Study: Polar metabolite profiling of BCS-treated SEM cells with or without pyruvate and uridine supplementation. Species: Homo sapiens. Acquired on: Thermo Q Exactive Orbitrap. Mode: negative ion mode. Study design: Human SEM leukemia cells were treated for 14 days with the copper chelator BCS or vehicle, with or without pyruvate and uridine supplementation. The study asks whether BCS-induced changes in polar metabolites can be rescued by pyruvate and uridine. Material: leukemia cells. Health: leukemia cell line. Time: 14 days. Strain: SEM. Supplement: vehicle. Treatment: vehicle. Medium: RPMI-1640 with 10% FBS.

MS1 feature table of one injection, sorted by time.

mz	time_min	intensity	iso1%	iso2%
383.084	9.64	7.7e4	-	-
232.946	9.64	7.2e4	-	-
275.092	9.64	7.1e4	-	-
77.028	9.64	6.6e4	-	-
443.013	9.64	6.6e4	-	-
261.061	9.64	6.5e4	-	-
213.149	9.64	6.3e4	-	-
399.078	9.64	5.7e4	-	-
502.980	9.64	5.6e4	-	-
316.066	9.64	5.5e4	-	-
315.081	9.66	9.7e5	11	-
232.082	9.66	1.7e5	-	-
407.027	9.66	1.4e5	-	-
276.072	9.66	1.2e5	-	-
425.003	9.66	1.0e5	-	-
175.087	9.66	1.9e5	-	-
381.981	9.66	1.8e5	-	-
380.047	9.66	1.4e5	-	-
172.061	9.66	1.2e5	-	-
366.068	9.66	1.2e5	-	-
331.055	9.66	1.2e5	-	-
294.993	9.66	1.1e5	-	-
185.969	9.66	1.1e5	-	-
320.063	9.66	9.8e4	-	-
199.097	9.66	8.7e4	-	-
186.026	9.66	8.7e4	-	-
390.981	9.66	7.8e4	-	-
338.073	9.66	7.3e4	-	-
157.014	9.66	7.1e4	-	-
313.004	9.66	5.5e4	-	-
406.043	9.66	5.4e4	-	-
197.977	9.69	1.6e5	-	-
146.055	9.69	1.3e5	-	-
186.953	9.69	1.1e5	-	-
360.055	9.69	8.7e4	-	-
96.009	9.69	8.2e4	-	-
261.073	9.69	7.7e4	-	-
135.971	9.69	6.7e4	-	-
173.118	9.69	6.5e4	-	-
130.040	9.69	6.5e4	-	-
159.102	9.69	5.7e4	-	-
397.115	9.69	5.7e4	-	-
78.959	9.71	2.7e5	-	-
535.026	9.71	1.8e5	-	-
180.989	9.71	6.1e4	-	-
173.045	9.71	5.9e4	-	-
329.112	9.73	3.6e5	12	5
154.027	9.74	5.0e5	-	-
114.020	9.74	1.9e5	-	-
350.073	9.74	1.6e5	18	-
337.094	9.74	7.1e4	-	-
358.091	9.74	6.3e4	-	-
112.040	9.74	6.2e4	-	-
100.040	9.74	5.8e4	-	-
138.014	9.74	5.7e4	-	-
123.015	9.74	5.4e4	-	-
351.094	9.76	7.0e4	-	-
130.051	9.76	6.4e5	-	-
435.078	9.76	6.0e5	21	-
71.014	9.76	3.6e5	-	-
175.017	9.76	3.6e5	-	-
351.057	9.76	3.6e5	-	-
150.002	9.76	1.7e5	-	-
197.996	9.76	1.6e5	-	-
237.124	9.76	1.2e5	-	-
534.122	9.76	1.2e5	-	-
172.958	9.76	1.1e5	-	-
156.030	9.76	1.0e5	-	-
167.035	9.76	9.2e4	-	-
159.030	9.76	6.3e4	-	-
99.045	9.76	6.3e4	-	-
295.885	9.76	6.2e4	-	-
223.046	9.76	5.9e4	-	-
136.994	9.76	5.4e4	-	-
365.125	9.78	5.5e4	-	-
143.108	9.79	1.0e6	-	-
112.988	9.79	7.9e5	-	-
242.080	9.79	2.7e5	12	-
226.048	9.79	1.2e5	-	-
220.032	9.79	1.1e5	-	-
131.082	9.79	1.0e5	-	-
427.125	9.79	9.8e4	-	-
187.061	9.79	7.5e4	-	-
733.186	9.79	7.1e4	-	-
175.089	9.79	6.9e4	-	-
205.035	9.79	6.4e4	-	-
227.129	9.79	5.5e4	-	-
149.009	9.79	5.4e4	-	-
213.017	9.79	5.4e4	-	-
548.190	9.81	1.0e5	-	-
168.043	9.81	1.2e6	4	-
78.959	9.81	8.0e5	-	-
122.985	9.81	5.0e5	-	-
280.035	9.81	3.8e5	-	-
218.035	9.81	3.7e5	-	-
134.047	9.81	2.4e5	-	-
95.962	9.81	1.6e5	-	-
88.040	9.81	1.4e5	-	-
229.958	9.81	1.1e5	-	-
312.085	9.81	7.3e4	-	-
164.035	9.81	6.9e4	-	-
109.041	9.81	6.8e4	-	-
163.061	9.81	6.1e4	-	-
152.012	9.84	3.2e5	-	-
374.086	9.84	3.0e5	13	-
228.064	9.84	1.8e5	-	-
197.977	9.84	1.7e5	-	-
392.095	9.84	1.1e5	-	-
135.045	9.84	8.6e4	-	-
197.974	9.84	7.5e4	-	-
550.117	9.86	1.3e5	-	-
869.193	9.86	9.4e4	-	-
161.036	9.86	9.1e4	-	-
749.184	9.86	8.8e4	-	-
145.087	9.86	5.6e4	-	-
144.030	9.86	5.6e4	-	-
184.038	9.89	9.3e4	-	-
337.041	9.89	8.6e4	-	-
568.129	9.89	7.5e4	-	-
246.023	9.89	7.4e4	-	-
260.071	9.89	5.4e4	-	-
686.125	9.91	7.2e5	28	12
257.981	9.91	2.1e5	14	-
300.049	9.91	1.9e5	-	-
394.051	9.91	8.9e4	-	-
334.125	9.91	7.7e4	-	-
343.092	9.91	5.3e4	-	-
136.040	9.91	2.0e5	-	-
689.128	9.91	1.5e5	24	-
153.990	9.91	1.0e5	-	-
154.003	9.91	8.8e4	-	-
226.083	9.91	7.9e4	-	-
267.072	9.91	7.1e4	-	-
174.964	9.91	6.4e4	-	-
354.073	9.91	5.5e4	-	-
81.046	9.91	5.4e4	-	-
249.061	9.93	6.0e4	-	-
307.065	9.94	1.2e6	12	6
155.000	9.94	8.4e5	6	-
197.979	9.94	1.9e5	-	-
197.057	9.94	9.0e4	-	-
236.037	9.94	8.9e4	-	-
319.040	9.94	6.9e4	-	-
675.073	9.95	1.4e5	33	21
412.064	9.95	6.6e4	-	-
71.014	9.96	5.0e5	-	-
152.035	9.96	9.9e4	-	-
112.999	9.96	8.1e4	-	-
163.113	9.96	7.0e4	-	-
86.025	9.96	6.4e4	-	-
213.002	9.96	5.6e4	-	-
473.080	9.98	1.3e5	30	-
525.036	9.99	2.3e5	30	13
251.023	9.99	2.2e5	29	-
431.076	9.99	1.4e5	25	20
193.035	9.99	1.2e5	-	-
546.099	9.99	7.4e4	-	-
528.039	9.99	6.9e4	-	-
697.055	10.00	5.3e4	-	-
127.040	10.01	6.4e4	-	-
567.116	10.01	6.0e4	-	-
489.075	10.01	5.4e4	-	-
363.034	10.03	7.7e5	12	-
218.030	10.03	6.4e5	-	-
381.044	10.03	4.7e5	13	-
475.066	10.03	1.2e5	-	-
717.066	10.03	1.1e5	-	-
129.030	10.03	9.5e4	-	-
177.092	10.03	9.2e4	-	-
191.089	10.03	8.3e4	-	-
146.982	10.03	8.2e4	-	-
113.061	10.03	7.8e4	-	-
275.041	10.03	6.6e4	-	-
436.054	10.03	6.4e4	-	-
566.114	10.05	2.6e5	-	-
127.999	10.06	3.2e5	-	-
171.103	10.06	2.9e5	-	-
147.023	10.06	1.9e5	-	-
129.014	10.06	1.6e5	-	-
216.020	10.06	1.1e5	-	-
141.092	10.06	7.9e4	-	-
148.994	10.06	7.7e4	-	-
74.025	10.06	7.3e4	-	-
125.097	10.06	6.5e4	-	-
461.024	10.08	1.5e5	-	-
425.003	10.08	6.9e5	-	-
71.014	10.08	6.5e5	-	-
443.013	10.08	6.0e5	-	-
423.039	10.08	5.1e5	-	-
130.998	10.08	3.9e5	-	-
393.037	10.08	1.7e5	-	-
281.028	10.08	1.6e5	-	-
100.012	10.08	1.5e5	-	-
339.057	10.08	1.4e5	8	-
197.996	10.08	1.4e5	-	-
78.959	10.08	1.3e5	-	-
602.134	10.08	1.2e5	-	-
385.051	10.08	1.2e5	-	-
127.076	10.08	1.1e5	-	-
235.170	10.08	1.1e5	-	-
